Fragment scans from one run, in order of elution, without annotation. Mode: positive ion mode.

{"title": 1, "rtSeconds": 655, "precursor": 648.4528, "mass": [648.4526,337.1101,338.1138,226.9538,629.1089,389.2527,628.7650,447.3010], "intensity": [100,7,1,1,1,1,1,1]}

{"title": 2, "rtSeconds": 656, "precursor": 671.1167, "mass": [648.4524,648.1172,648.7862,649.1219,649.4550,265.9677,158.9658,226.9555,129.9877,647.7787], "intensity": [100,85,65,28,11,4,4,3,3,3]}

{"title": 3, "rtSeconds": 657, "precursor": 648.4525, "mass": [648.4521,337.1105,447.2986,621.4265], "intensity": [100,4,1,1]}

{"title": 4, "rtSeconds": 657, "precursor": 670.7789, "mass": [648.4534,648.1165,648.7863,649.1186,649.4572,265.9676,226.9520,647.4320,158.9659,283.2682], "intensity": [100,84,61,29,9,4,3,3,2,2]}

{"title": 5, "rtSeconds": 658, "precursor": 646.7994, "mass": [643.5729,337.1101,644.5770,447.2990,389.2554,467.3156,505.3392,438.2957,409.2718,317.1805], "intensity": [100,92,81,24,22,21,20,19,19,17]}

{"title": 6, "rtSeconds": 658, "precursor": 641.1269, "mass": [638.1016,638.4465,638.7689,317.1783,467.3153,639.1083,409.2740,496.3410,380.2500,333.2801], "intensity": [100,98,51,36,36,34,33,31,31,29]}

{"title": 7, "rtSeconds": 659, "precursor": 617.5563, "mass": [617.5555,333.2824,540.0114,216.9301,226.9555,158.9662,615.5950,615.4851,230.1273,331.9559], "intensity": [100,12,4,3,3,3,3,2,2,2]}

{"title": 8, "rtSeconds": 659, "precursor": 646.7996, "mass": [643.5716,644.5754,337.1102,389.2562,467.3159,563.3869,409.2784,621.4287,333.2812,496.3409], "intensity": [100,74,65,24,17,16,16,15,14,14]}

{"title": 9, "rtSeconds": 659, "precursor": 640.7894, "mass": [638.4489,638.0977,389.2569,638.7728,438.2936,638.9641,409.2719,333.2786,467.8187,438.7986], "intensity": [100,66,52,48,48,36,34,32,31,27]}

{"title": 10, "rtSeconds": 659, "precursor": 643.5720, "mass": [643.5712,467.3152,409.2739,380.2507,389.2555,438.2946,496.3338,447.2990,505.3382,438.7950], "intensity": [100,30,29,26,24,22,19,17,16,13]}

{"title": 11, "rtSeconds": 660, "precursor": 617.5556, "mass": [617.5563,333.2815,333.2124,615.5922,334.2837,226.9565,90.9798,614.6031,216.9277,307.2677], "intensity": [100,11,2,2,2,2,2,2,2,1]}

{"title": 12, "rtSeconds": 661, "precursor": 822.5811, "mass": [822.5808,158.9668,819.5651,226.9571,380.2491,785.5615,265.9643,795.5541,818.8990,819.2458], "intensity": [100,2,2,1,1,1,1,1,1,1]}

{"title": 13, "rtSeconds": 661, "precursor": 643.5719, "mass": [643.5705,409.2719,447.2997,438.2946,389.2551,496.3352,525.3611,467.3141,380.2523,621.4272], "intensity": [100,26,25,20,18,18,17,17,16,14]}

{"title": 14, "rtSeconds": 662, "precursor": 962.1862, "mass": [960.6786,962.1852,365.1432], "intensity": [100,20,1]}

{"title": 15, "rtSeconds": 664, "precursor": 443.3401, "mass": [443.3414,179.0718,389.1777,441.3268,259.0402,315.0962,107.9680,343.1712], "intensity": [100,8,4,4,3,3,3,3]}

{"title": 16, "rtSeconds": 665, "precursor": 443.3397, "mass": [443.3409,389.1752,441.3218,315.0973,287.1024,259.0385,333.1137], "intensity": [100,6,4,3,2,2,2]}

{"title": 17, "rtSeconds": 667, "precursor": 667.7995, "mass": [667.7993,648.1183,648.4526,648.7843,665.5782,649.1223,664.4733,226.9555,665.4761,649.4556], "intensity": [100,62,51,30,20,11,6,4,3,3]}

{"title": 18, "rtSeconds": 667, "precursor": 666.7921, "mass": [648.1180,648.4540,666.7906,648.7870,663.4739,664.4772,649.1161,226.9569,663.5443,664.6081], "intensity": [100,91,45,42,29,20,14,9,6,5]}

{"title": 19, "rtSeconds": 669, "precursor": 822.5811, "mass": [822.5802,226.9545,820.6324,158.9683,820.5579,819.5980,820.8101,554.8776,525.3535,216.9260], "intensity": [100,3,2,1,1,1,1,1,1,1]}

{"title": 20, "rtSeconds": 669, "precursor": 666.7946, "mass": [648.1168,666.7920,648.4498,663.4716,648.7874,664.4763,226.9570,649.1158,311.2971,663.5428], "intensity": [100,74,70,43,28,21,15,11,9,9]}

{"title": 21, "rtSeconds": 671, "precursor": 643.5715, "mass": [643.5712,333.2807,226.9511,361.3158,505.3368,334.2799,447.2981,641.5495,467.3196,640.4975], "intensity": [100,8,3,2,2,2,2,2,2,1]}

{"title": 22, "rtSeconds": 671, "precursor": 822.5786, "mass": [822.5792,820.6354,226.9546,819.5444,158.9691,467.3159,496.3312,409.2751,525.3517,438.2960], "intensity": [100,4,3,2,1,1,1,1,1,1]}

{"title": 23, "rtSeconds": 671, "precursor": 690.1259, "mass": [667.7967,667.4644,668.1309,668.4655,668.7958,226.9547,216.9274,666.7893,669.1307,688.2316], "intensity": [100,96,69,37,14,10,6,6,5,4]}

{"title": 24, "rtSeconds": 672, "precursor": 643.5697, "mass": [643.5692,333.2796,129.9874,334.2828,226.9561,641.4832,641.4450,641.5298,563.3846,90.9795], "intensity": [100,9,3,2,2,2,2,2,2,2]}

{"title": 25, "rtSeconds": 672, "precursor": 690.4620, "mass": [667.7986,667.4636,668.1320,668.4656,668.7999,667.1258,216.9263,226.9550,666.7952,688.2293], "intensity": [100,83,68,29,14,6,6,5,4,3]}

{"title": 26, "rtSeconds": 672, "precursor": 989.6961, "mass": [989.6993,226.9545,365.1390,960.6773,961.1705,158.9653], "intensity": [100,4,3,3,1,1]}

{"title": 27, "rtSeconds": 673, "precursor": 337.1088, "mass": [337.1085,335.1883], "intensity": [100,20]}

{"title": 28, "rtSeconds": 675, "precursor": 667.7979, "mass": [667.7972,665.5771], "intensity": [100,1]}

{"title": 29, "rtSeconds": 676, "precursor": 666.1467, "mass": [663.4705,664.4721,409.2738,447.2945,505.3383,438.2942,563.3766,496.3344,663.5423,664.5471], "intensity": [100,53,38,30,29,27,26,26,26,20]}

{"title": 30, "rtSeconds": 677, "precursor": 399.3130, "mass": [399.3122,129.9879,396.4645,90.9768,397.2923], "intensity": [100,10,5,4,3]}

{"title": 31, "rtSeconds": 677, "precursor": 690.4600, "mass": [667.4628,667.7983,668.1308,668.4650,687.4512,668.8002,688.4592,226.9526,686.4454,669.1309], "intensity": [100,96,70,36,19,12,5,4,3,3]}

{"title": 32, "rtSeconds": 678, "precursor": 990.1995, "mass": [990.1997,226.9540,737.5112,987.7123,795.5502,99.0813,988.6638,430.9210,447.2872], "intensity": [100,1,1,1,1,1,1,1,1]}

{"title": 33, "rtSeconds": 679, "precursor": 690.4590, "mass": [667.7962,667.4619,687.4479,668.1306,668.4670,688.4513,686.4450,668.7990,669.1359,687.1428], "intensity": [100,91,90,65,35,17,13,13,4,4]}

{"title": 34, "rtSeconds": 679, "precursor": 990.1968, "mass": [990.1976,621.4321,988.6753,430.9122,685.4399], "intensity": [100,1,1,1,1]}

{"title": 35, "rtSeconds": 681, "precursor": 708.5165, "mass": [667.8016,667.4651,663.4526,551.3295,365.1392,607.3955,708.5062,668.1310,495.2705,686.8102], "intensity": [100,92,81,70,63,62,61,52,50,32]}

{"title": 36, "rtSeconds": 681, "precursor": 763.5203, "mass": [101.0715,226.9561,216.9247,218.9230,760.5353,158.9659,667.7889,667.4719,763.5121,759.8690], "intensity": [100,29,9,8,8,7,6,5,5,4]}

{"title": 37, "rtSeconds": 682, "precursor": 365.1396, "mass": [365.1400,90.9778,158.9665,226.9525,243.1015,363.2105,244.1008], "intensity": [100,79,63,20,11,7,5]}

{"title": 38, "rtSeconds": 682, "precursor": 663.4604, "mass": [495.2701,551.3321,663.4680,607.3972,496.2740,467.3172,552.3375,439.2090,389.2548,409.2722], "intensity": [100,89,73,53,46,32,32,29,27,27]}

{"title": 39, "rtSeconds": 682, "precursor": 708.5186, "mass": [667.7954,607.3970,551.3353,667.4655,663.4615,365.1395,668.1305,495.2704,686.8102,687.1370], "intensity": [100,71,67,66,59,50,49,41,39,32]}

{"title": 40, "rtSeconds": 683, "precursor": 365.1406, "mass": [365.1404,90.9777,158.9667,226.9542,243.1025], "intensity": [100,70,44,24,5]}

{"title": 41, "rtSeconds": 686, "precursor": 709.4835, "mass": [365.1396,687.1417,707.4995,687.4772,686.8106,667.7924,667.4648,687.8131,668.1276,366.1429], "intensity": [100,78,74,64,62,40,25,22,20,18]}

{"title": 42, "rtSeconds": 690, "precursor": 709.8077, "mass": [686.8099,687.1435,687.4773,365.1398,687.8118,707.4930,688.1472,366.1410,667.4648,686.1387], "intensity": [100,98,68,42,32,29,12,10,6,6]}

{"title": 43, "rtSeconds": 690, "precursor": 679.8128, "mass": [365.1392,337.1072,366.1426,676.7921,677.1283,677.4670,677.7970,338.1089,380.2498,226.9567], "intensity": [100,39,22,20,19,16,9,8,6,6]}

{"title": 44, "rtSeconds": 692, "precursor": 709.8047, "mass": [687.1448,686.8089,687.4785,687.8118,365.1393,707.4948,688.1458,366.1454,688.4834,695.4851], "intensity": [100,89,60,36,28,15,12,5,3,3]}

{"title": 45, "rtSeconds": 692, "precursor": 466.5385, "mass": [466.5393,464.4291,129.9886,158.9669,265.9614,90.9771,214.2557], "intensity": [100,13,7,4,4,4,3]}

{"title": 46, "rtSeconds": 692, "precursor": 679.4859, "mass": [365.1399,337.1081,366.1432,677.4741,676.7969,338.1103,677.1197,380.2494,467.3129,409.2729], "intensity": [100,47,21,15,12,11,8,7,6,6]}

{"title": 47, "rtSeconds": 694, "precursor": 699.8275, "mass": [226.9534,158.9650,447.2967,679.4610,621.4198,467.3193,389.2543,505.3367,563.3755,362.9259], "intensity": [100,21,15,14,11,10,10,9,8,8]}

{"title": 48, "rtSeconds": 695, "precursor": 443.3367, "mass": [443.3371,389.1716,441.3219,259.0368,315.0977,90.9783,179.0690,129.9893,333.1103,132.9875], "intensity": [100,6,6,4,4,3,2,2,2,2]}

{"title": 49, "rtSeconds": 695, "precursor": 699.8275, "mass": [226.9538,158.9647,679.4642,447.2950,362.9299,438.2872,117.0915,505.3339,467.3144,496.3343], "intensity": [100,24,14,12,12,9,9,8,8,8]}

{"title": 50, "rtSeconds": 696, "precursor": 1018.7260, "mass": [1018.7121,226.9509,362.9276], "intensity": [100,4,2]}

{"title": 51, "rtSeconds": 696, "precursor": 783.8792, "mass": [783.8796,226.9539,187.0384,782.2880,243.9416,687.1377,781.5233,265.9687,781.6594,780.5477], "intensity": [100,10,5,4,4,4,3,3,3,3]}

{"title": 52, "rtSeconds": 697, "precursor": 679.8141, "mass": [365.1382,337.1076,366.1419,447.2952,409.2705,467.3134,338.1116,380.2504,389.2527,496.3271], "intensity": [100,53,22,12,11,10,9,9,8,7]}

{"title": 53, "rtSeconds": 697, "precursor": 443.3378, "mass": [443.3388,389.1733,315.1005,179.0698,259.0356,441.3167,333.1070,277.0511,107.9659], "intensity": [100,7,7,3,3,3,2,2,2]}

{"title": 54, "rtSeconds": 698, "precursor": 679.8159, "mass": [365.1393,337.1064,366.1416,467.3119,438.2878,338.1130,677.4678,226.9535,380.2479,371.2447], "intensity": [100,50,20,14,12,12,8,7,7,7]}

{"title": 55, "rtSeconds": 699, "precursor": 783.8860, "mass": [783.8820,226.9551,781.6122,781.5596,265.9643,782.0445,187.0345,780.6534,782.3058,686.8102], "intensity": [100,10,7,7,6,6,5,5,4,3]}

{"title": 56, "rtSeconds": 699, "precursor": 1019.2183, "mass": [1019.2179,226.9535,362.9251,990.2050,563.3735], "intensity": [100,2,2,1,1]}

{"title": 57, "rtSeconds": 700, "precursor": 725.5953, "mass": [725.5936,687.4769,687.1473,686.8032,723.9963,685.4435,723.5835,706.4886,709.9958,706.1565], "intensity": [100,5,4,4,4,4,4,4,3,2]}

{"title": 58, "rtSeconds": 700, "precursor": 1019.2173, "mass": [1019.2167,226.9547,990.1683], "intensity": [100,2,1]}

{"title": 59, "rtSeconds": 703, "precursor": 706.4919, "mass": [687.1414,686.8069,706.4888,687.4758,365.1370,226.9531,687.8076,641.5155,688.1448,158.9650], "intensity": [100,94,57,46,21,19,16,14,7,6]}

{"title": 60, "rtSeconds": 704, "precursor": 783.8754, "mass": [783.8781,781.6335,226.9509,187.0387,782.0475,780.6683,781.5754,780.5046,765.2631,781.5178], "intensity": [100,5,5,4,4,3,2,2,2,2]}

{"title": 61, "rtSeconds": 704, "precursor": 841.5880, "mass": [841.5862,226.9537,839.6672,362.9279,430.9153,158.9649,839.5771,822.5764,294.9386,822.2457], "intensity": [100,51,18,17,15,9,8,4,4,4]}

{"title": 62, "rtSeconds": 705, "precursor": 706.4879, "mass": [706.4891,686.8073,687.1417,687.4756,226.9522,687.8112,365.1382,158.9671,688.1457,366.1361], "intensity": [100,78,73,39,25,19,18,6,5,4]}

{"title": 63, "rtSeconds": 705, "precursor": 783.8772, "mass": [783.8790,226.9543,187.0373,265.9658,781.6490,782.0414,158.9690,782.2880,362.9295,623.5529], "intensity": [100,8,5,4,4,4,3,3,3,3]}

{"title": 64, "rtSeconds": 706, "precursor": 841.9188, "mass": [841.9210,226.9534,362.9283,839.6641,430.9158,158.9664,839.5698,822.5672,294.9402,822.9061], "intensity": [100,35,16,11,10,4,4,3,3,3]}

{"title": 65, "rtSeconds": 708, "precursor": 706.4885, "mass": [706.4884,687.1395,686.8068,226.9530,687.4754,365.1387,687.8105,158.9653,366.1418,688.1473], "intensity": [100,22,18,12,10,7,4,4,3,2]}

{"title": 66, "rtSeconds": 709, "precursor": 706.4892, "mass": [706.4883,226.9533,686.8056,687.1426,365.1364,687.4775,158.9650,687.8133,90.9775,362.9248], "intensity": [100,9,9,7,7,4,2,2,1,1]}

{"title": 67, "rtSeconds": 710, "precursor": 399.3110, "mass": [399.3103,129.9902,265.9660,397.3204,158.9646,90.9770,197.9758], "intensity": [100,10,3,3,2,2,2]}

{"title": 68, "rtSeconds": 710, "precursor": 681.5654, "mass": [681.5673,365.1386,337.1054,366.1427,338.1111,679.5543,226.9517,367.1450,679.4562,467.3088], "intensity": [100,41,19,11,5,3,2,2,2,2]}

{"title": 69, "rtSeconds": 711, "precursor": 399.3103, "mass": [399.3119,129.9876,90.9773,379.3146,397.2975], "intensity": [100,13,3,3,3]}

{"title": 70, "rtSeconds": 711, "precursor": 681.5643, "mass": [681.5670,365.1382,337.1057,366.1401,338.1122,226.9539,679.4717,679.5787,409.2655,367.1433], "intensity": [100,43,23,9,4,3,2,2,1,1]}

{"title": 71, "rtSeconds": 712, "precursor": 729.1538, "mass": [706.4877,706.1526,725.5938,726.5959,706.8224,707.1569,727.6003,707.4926,707.8270,709.7416], "intensity": [100,92,90,62,60,36,21,13,6,5]}

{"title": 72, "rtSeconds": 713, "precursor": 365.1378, "mass": [365.1371,90.9768,158.9648,226.9532,243.1024,363.2172,159.9673,227.9552], "intensity": [100,67,44,14,6,3,2,2]}

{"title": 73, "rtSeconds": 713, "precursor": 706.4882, "mass": [706.4878,226.9521,365.1362,687.1407,158.9654,687.4733,686.8051,438.2891,366.1387], "intensity": [100,5,2,2,2,1,1,1,1]}

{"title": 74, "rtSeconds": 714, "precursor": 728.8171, "mass": [706.4879,706.1526,706.8224,725.5926,726.5955,707.1573,707.4957,709.7449,709.9965,707.8280], "intensity": [100,91,76,76,41,38,14,6,3,3]}

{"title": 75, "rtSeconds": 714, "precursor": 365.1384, "mass": [365.1375,90.9774,158.9651,226.9520,243.1024,105.0343,363.2181], "intensity": [100,72,35,15,4,4,2]}

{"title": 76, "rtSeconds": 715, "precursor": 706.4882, "mass": [706.4874,226.9536,365.1401,158.9654,366.1431,686.8073], "intensity": [100,3,2,1,1,1]}

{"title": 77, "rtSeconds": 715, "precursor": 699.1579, "mass": [226.9534,158.9655,695.7272,90.9774,695.4807,438.2930,695.9857,362.9299,467.3078,696.5804], "intensity": [100,22,19,17,16,14,14,13,13,9]}

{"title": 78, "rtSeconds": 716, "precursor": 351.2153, "mass": [351.2163,349.1945,333.2115,349.2462], "intensity": [100,20,9,7]}

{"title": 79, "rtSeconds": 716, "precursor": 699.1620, "mass": [226.9526,695.4800,158.9648,695.7333,695.9894,438.2883,362.9256,496.8274,467.3099,496.3266], "intensity": [100,23,23,17,14,13,13,11,11,10]}

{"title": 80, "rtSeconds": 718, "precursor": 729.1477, "mass": [706.4868,706.1536,706.8209,707.1539,725.5916,726.5958,707.4892,727.5933,725.5007,707.8253], "intensity": [100,87,68,33,18,16,15,6,5,5]}

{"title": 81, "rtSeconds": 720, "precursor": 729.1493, "mass": [706.4876,706.1524,706.8215,707.1545,707.4878,725.5915,726.5919,725.8350,707.8220,726.1696], "intensity": [100,86,62,35,16,15,12,7,6,4]}

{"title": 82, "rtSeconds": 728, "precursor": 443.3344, "mass": [443.3344,90.9770,158.9641], "intensity": [100,6,5]}

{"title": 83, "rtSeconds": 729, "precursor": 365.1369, "mass": [90.9767,158.9647,226.9527,365.1369,184.8898,159.9683], "intensity": [100,83,37,35,4,3]}

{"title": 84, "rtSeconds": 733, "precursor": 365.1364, "mass": [90.9770,158.9648,365.1371,226.9535,243.0999], "intensity": [100,59,57,29,3]}

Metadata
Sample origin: Homo sapiens
Mass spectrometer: impact
Study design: Untargeted LC-MS/MS metabolomics of human urine and stool samples from people with type 1 diabetes and non-diabetic controls, with normal or overweight status. The design supports comparing disease groups and body-weight groups.
Material: Stool
Method: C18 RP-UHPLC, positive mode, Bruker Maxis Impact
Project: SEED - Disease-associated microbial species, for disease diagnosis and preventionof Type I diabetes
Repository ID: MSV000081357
